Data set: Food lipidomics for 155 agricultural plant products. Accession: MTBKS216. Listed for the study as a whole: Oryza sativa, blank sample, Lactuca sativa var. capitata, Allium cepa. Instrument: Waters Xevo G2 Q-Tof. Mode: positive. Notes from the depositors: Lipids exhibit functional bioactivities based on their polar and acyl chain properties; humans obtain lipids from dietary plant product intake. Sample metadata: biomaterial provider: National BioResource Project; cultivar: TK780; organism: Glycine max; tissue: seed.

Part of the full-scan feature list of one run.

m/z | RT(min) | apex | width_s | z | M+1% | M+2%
903.803 | 12.60 | 5.9e2 | 2 | - | - | -
902.820 | 12.60 | 5.7e2 | 3 | - | - | -
1018.961 | 12.61 | 7.5e2 | 5 | - | - | -
279.160 | 12.61 | 2.1e3 | 6 | - | - | -
393.292 | 12.61 | 6.2e2 | 5 | - | - | -
228.196 | 12.62 | 2.5e3 | 31 | - | - | -
101.065 | 12.62 | 7.7e2 | 2 | - | - | -
309.228 | 12.62 | 5.7e2 | 3 | - | - | -
903.820 | 12.62 | 6.9e2 | 1 | - | - | -
422.319 | 12.63 | 9.4e2 | 2 | - | - | -
449.329 | 12.63 | 9.4e2 | 2 | - | - | -
103.115 | 12.63 | 8.1e2 | 3 | - | - | -
874.759 | 12.63 | 5.8e2 | 1 | - | - | -
171.104 | 12.63 | 5.7e2 | 5 | - | - | -
902.809 | 12.63 | 7.2e2 | 1 | - | - | -
171.125 | 12.63 | 6.0e2 | 1 | - | - | -
269.170 | 12.63 | 5.8e2 | 1 | - | - | -
188.959 | 12.63 | 1.9e3 | 41 | - | - | -
392.292 | 12.63 | 1.8e3 | 3 | - | - | -
897.776 | 12.63 | 7.7e2 | 2 | - | - | -
195.104 | 12.64 | 6.8e2 | 2 | - | - | -
107.968 | 12.64 | 6.3e2 | 1 | - | - | -
193.145 | 12.64 | 1.1e3 | 12 | - | - | -
449.336 | 12.64 | 1.0e3 | 3 | - | - | -
169.085 | 12.64 | 1.0e3 | 1 | - | - | -
139.040 | 12.64 | 6.5e2 | 2 | - | - | -
164.958 | 12.65 | 5.8e2 | 2 | - | - | -
195.126 | 12.65 | 1.2e3 | 2 | - | - | -
428.382 | 12.65 | 6.0e2 | 3 | - | - | -
193.147 | 12.66 | 9.7e2 | 2 | - | - | -
898.778 | 12.67 | 1.6e3 | 8 | - | - | -
900.797 | 12.67 | 1.6e3 | 1 | - | - | -
874.779 | 12.67 | 1.3e3 | 4 | - | - | -
714.505 | 12.67 | 8.1e2 | 3 | 1 | 33 | -
896.804 | 12.67 | 6.9e2 | 3 | - | - | -
267.155 | 12.67 | 6.3e2 | 5 | - | - | -
420.323 | 12.67 | 9.7e2 | 6 | - | - | -
195.129 | 12.67 | 7.2e2 | 1 | - | - | -
255.165 | 12.67 | 7.1e2 | 2 | - | - | -
309.224 | 12.67 | 6.0e2 | 3 | - | - | -
413.268 | 12.68 | 7.7e2 | 5 | - | - | -
103.112 | 12.68 | 8.0e2 | 6 | - | - | -
504.316 | 12.68 | 7.6e2 | 2 | - | - | -
139.044 | 12.68 | 6.7e2 | 5 | - | - | -
244.155 | 12.68 | 5.9e2 | 2 | - | - | -
427.379 | 12.69 | 1.3e3 | 3 | - | - | -
237.163 | 12.69 | 6.3e2 | 5 | - | - | -
205.085 | 12.70 | 5.7e2 | 4 | - | - | -
190.958 | 12.70 | 1.9e3 | 25 | - | - | -
900.776 | 12.70 | 9.0e2 | 1 | - | - | -
171.099 | 12.70 | 6.5e2 | 2 | - | - | -
690.521 | 12.70 | 6.3e2 | 1 | - | - | -
872.782 | 12.70 | 6.2e2 | 3 | - | - | -
156.110 | 12.70 | 8.6e2 | 2 | - | - | -
239.124 | 12.71 | 8.2e2 | 3 | - | - | -
211.095 | 12.71 | 6.6e2 | 3 | - | - | -
153.091 | 12.71 | 6.2e2 | 2 | - | - | -
899.793 | 12.71 | 9.7e2 | 2 | - | - | -
279.159 | 12.72 | 1.8e3 | 3 | - | - | -
195.123 | 12.72 | 8.1e2 | 5 | - | - | -
902.810 | 12.72 | 7.7e2 | 4 | - | - | -
900.791 | 12.72 | 9.2e2 | 4 | - | - | -
102.090 | 12.72 | 6.5e2 | 2 | - | - | -
183.100 | 12.73 | 1.1e3 | 3 | - | - | -
714.493 | 12.73 | 6.6e2 | 4 | - | - | -
166.955 | 12.73 | 1.0e3 | 2 | - | - | -
897.806 | 12.73 | 5.7e2 | 3 | - | - | -
157.084 | 12.73 | 6.7e2 | 5 | - | - | -
690.507 | 12.74 | 1.2e3 | 4 | - | - | -
897.761 | 12.74 | 8.1e2 | 4 | - | - | -
185.119 | 12.74 | 1.0e3 | 1 | - | - | -
102.093 | 12.75 | 7.9e2 | 2 | - | - | -
714.511 | 12.75 | 7.1e2 | 2 | - | - | -
207.154 | 12.75 | 7.1e2 | 2 | - | - | -
420.318 | 12.75 | 7.1e2 | 2 | - | - | -
253.142 | 12.76 | 1.1e3 | 1 | - | - | -
874.788 | 12.76 | 8.6e2 | 2 | - | - | -
171.132 | 12.76 | 6.6e2 | 2 | - | - | -
169.122 | 12.76 | 6.7e2 | 3 | - | - | -
167.104 | 12.76 | 5.7e2 | 4 | - | - | -
229.142 | 12.77 | 1.1e3 | 5 | - | - | -
199.178 | 12.77 | 6.3e2 | 3 | - | - | -
901.782 | 12.77 | 5.9e2 | 2 | - | - | -
244.155 | 12.77 | 6.2e2 | 5 | - | - | -
139.048 | 12.78 | 1.2e3 | 3 | - | - | -
901.798 | 12.78 | 6.3e2 | 2 | - | - | -
209.115 | 12.78 | 6.0e2 | 2 | - | - | -
279.159 | 12.79 | 1.6e3 | 4 | - | - | -
899.780 | 12.79 | 7.5e2 | 2 | - | - | -
239.128 | 12.79 | 6.4e2 | 2 | - | - | -
899.798 | 12.79 | 8.2e2 | 2 | - | - | -
902.800 | 12.79 | 7.3e2 | 4 | - | - | -
898.762 | 12.79 | 6.8e2 | 2 | - | - | -
153.091 | 12.79 | 6.2e2 | 3 | - | - | -
255.117 | 12.79 | 5.7e2 | 2 | - | - | -
213.114 | 12.80 | 7.2e2 | 3 | - | - | -
151.098 | 12.80 | 1.0e3 | 7 | - | - | -
225.112 | 12.80 | 8.8e2 | 5 | - | - | -
714.503 | 12.80 | 8.6e2 | 6 | - | - | -
185.118 | 12.80 | 7.6e2 | 8 | - | - | -
